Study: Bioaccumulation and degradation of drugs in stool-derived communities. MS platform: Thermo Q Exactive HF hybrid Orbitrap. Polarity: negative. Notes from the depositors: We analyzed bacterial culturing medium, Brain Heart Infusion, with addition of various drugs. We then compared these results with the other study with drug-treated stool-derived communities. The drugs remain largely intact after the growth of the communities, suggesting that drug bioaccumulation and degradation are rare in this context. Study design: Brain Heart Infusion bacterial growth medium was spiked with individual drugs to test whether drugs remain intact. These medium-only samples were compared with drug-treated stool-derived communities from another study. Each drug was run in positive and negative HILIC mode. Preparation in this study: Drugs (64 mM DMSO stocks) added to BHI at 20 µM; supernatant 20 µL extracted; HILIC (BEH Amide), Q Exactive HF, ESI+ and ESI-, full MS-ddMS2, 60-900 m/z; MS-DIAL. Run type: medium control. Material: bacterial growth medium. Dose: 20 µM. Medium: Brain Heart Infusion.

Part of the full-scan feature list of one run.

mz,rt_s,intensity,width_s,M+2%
535.960,153,5.1e5,3,-
98.938,153,4.1e5,4,-
475.182,153,3.8e5,3,-
285.107,153,3.7e5,5,-
68.995,153,2.9e5,3,-
156.077,153,2.8e5,2,-
142.928,153,2.5e5,4,-
102.931,153,2.3e5,6,-
360.128,153,2.0e5,3,-
287.068,153,1.7e5,3,-
277.120,153,1.4e5,2,-
543.169,153,1.4e5,2,-
489.236,153,1.3e5,3,-
331.998,153,1.5e6,3,-
399.985,153,1.2e6,3,-
227.077,153,1.1e6,2,-
473.208,153,6.2e5,3,-
316.188,153,4.0e5,3,-
272.162,153,3.8e5,2,-
201.981,153,3.7e5,2,-
223.083,153,3.7e5,5,-
370.162,153,3.6e5,3,-
297.071,153,2.7e5,3,-
624.266,153,1.5e5,2,-
209.066,153,1.5e5,2,-
483.023,154,3.1e5,2,-
129.936,154,2.4e5,6,-
551.010,154,2.2e5,2,-
314.173,154,2.1e5,6,-
219.081,154,1.5e6,2,-
299.098,154,1.3e6,2,-
381.188,154,1.1e6,2,-
124.007,154,1.0e6,2,-
411.199,154,9.7e5,2,-
347.047,154,9.1e5,2,-
415.035,154,7.2e5,2,-
602.284,154,6.6e5,3,-
399.144,154,4.9e5,2,-
305.018,154,4.0e5,3,-
256.044,154,3.7e5,2,-
95.013,154,3.2e5,3,-
171.041,154,3.2e5,2,-
512.273,154,3.1e5,2,-
338.134,154,3.1e5,2,-
312.119,154,1.8e5,2,-
256.094,154,1.4e5,3,-
77.024,155,1.1e6,2,-
284.162,155,1.1e6,2,-
338.110,155,1.1e6,1,-
77.026,155,1.1e6,2,-
346.162,155,1.0e6,2,-
356.147,155,9.6e5,4,-
129.032,155,9.0e5,2,-
302.172,155,8.3e5,2,-
499.205,155,8.0e5,2,-
185.056,155,7.9e5,3,-
132.029,155,7.5e5,2,-
173.056,155,7.4e5,2,-
358.199,155,6.4e5,2,-
329.109,155,6.0e5,1,-
242.078,155,5.0e5,3,-
201.051,155,4.9e5,2,-
128.442,155,4.0e5,2,-
127.628,155,3.9e5,2,-
326.109,155,3.4e5,2,-
262.093,155,3.1e5,3,-
352.126,155,2.3e5,2,-
430.085,155,2.1e5,2,-
342.131,155,2.1e5,2,-
385.210,155,1.6e6,2,-
249.091,155,1.5e6,2,-
344.183,155,1.4e6,2,-
188.056,155,1.3e6,1,-
173.008,155,1.2e6,1,-
279.099,155,1.1e6,1,-
115.003,155,1.1e6,2,-
332.183,155,1.1e6,2,-
144.029,155,1.1e6,2,-
216.051,155,9.2e5,1,-
217.029,155,9.0e5,2,-
131.034,155,8.8e5,4,-
193.071,155,7.5e5,2,-
176.056,155,5.8e5,2,-
250.095,155,5.7e5,2,-
202.108,155,5.5e5,2,-
371.266,155,5.5e5,2,-
117.928,155,4.8e5,3,-
603.287,155,4.3e5,3,-
416.131,155,4.0e5,2,-
114.055,155,3.9e5,4,-
284.045,155,3.8e5,2,-
204.051,155,3.7e5,5,-
393.188,155,3.5e5,2,-
246.062,155,3.3e5,2,-
98.024,155,3.3e5,3,-
264.110,155,3.3e5,4,-
217.060,155,2.7e5,5,-
207.051,155,2.6e5,5,-
352.150,155,2.6e5,5,-
72.992,155,2.0e5,2,-
